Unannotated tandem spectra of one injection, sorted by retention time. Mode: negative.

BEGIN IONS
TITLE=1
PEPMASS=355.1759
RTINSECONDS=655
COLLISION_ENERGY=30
50.0339 98
56.6811 82
57.1309 86
59.0138 94
90.5841 84
101.5729 84
177.4765 91
349.5461 100
END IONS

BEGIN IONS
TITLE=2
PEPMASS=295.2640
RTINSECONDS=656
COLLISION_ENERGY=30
79.8785 12
89.0644 14
161.9834 15
234.9924 13
295.2652 100
END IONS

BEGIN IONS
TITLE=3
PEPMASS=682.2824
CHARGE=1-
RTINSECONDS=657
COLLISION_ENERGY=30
101.0757 92
122.1001 92
371.6941 91
529.3832 100
END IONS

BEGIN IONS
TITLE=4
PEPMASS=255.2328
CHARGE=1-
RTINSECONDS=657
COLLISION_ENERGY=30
87.0087 1
255.2325 100
END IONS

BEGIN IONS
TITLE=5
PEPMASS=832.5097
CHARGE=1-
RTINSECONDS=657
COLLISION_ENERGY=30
257.2270 12
269.2485 64
301.2172 100
302.2233 7
306.1992 5
361.9546 6
466.2958 13
690.5720 6
750.5075 25
END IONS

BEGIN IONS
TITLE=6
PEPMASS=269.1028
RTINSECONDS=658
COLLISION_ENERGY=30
174.9885 100
END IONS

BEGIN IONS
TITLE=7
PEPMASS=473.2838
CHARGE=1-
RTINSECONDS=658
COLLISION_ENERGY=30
59.0139 31
87.0091 9
143.0704 7
210.1831 8
473.2823 100
END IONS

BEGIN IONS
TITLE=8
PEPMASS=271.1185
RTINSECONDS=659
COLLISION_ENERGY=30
59.0139 34
185.0827 26
225.1913 22
227.1296 25
271.1207 100
END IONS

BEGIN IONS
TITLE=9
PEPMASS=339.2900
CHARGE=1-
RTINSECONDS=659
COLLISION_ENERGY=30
183.0635 9
339.2882 100
END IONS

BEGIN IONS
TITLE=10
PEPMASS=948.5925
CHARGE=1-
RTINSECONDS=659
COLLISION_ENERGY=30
129.0020 7
141.0170 100
210.2460 7
266.7786 7
303.2350 13
339.9630 6
END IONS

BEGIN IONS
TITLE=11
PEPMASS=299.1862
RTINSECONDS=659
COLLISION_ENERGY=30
59.0139 66
299.1880 100
END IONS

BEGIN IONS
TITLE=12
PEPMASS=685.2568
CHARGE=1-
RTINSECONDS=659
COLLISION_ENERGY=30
78.9765 91
83.9424 79
93.0772 79
106.0913 79
230.8464 91
234.8421 76
242.1329 76
254.3121 81
278.1505 89
361.2376 84
397.6690 78
429.4197 83
487.2220 81
487.5888 95
488.9164 80
516.9359 100
569.1966 96
575.6331 86
613.9517 84
656.1319 84
678.7017 78
680.4492 88
END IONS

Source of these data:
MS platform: Thermo Orbitrap ID-X Tribrid
Preparation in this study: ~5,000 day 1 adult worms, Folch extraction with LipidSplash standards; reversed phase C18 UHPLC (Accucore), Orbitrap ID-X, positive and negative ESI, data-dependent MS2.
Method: negative mode lipidomics, C18
Run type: pooled QC
Sample: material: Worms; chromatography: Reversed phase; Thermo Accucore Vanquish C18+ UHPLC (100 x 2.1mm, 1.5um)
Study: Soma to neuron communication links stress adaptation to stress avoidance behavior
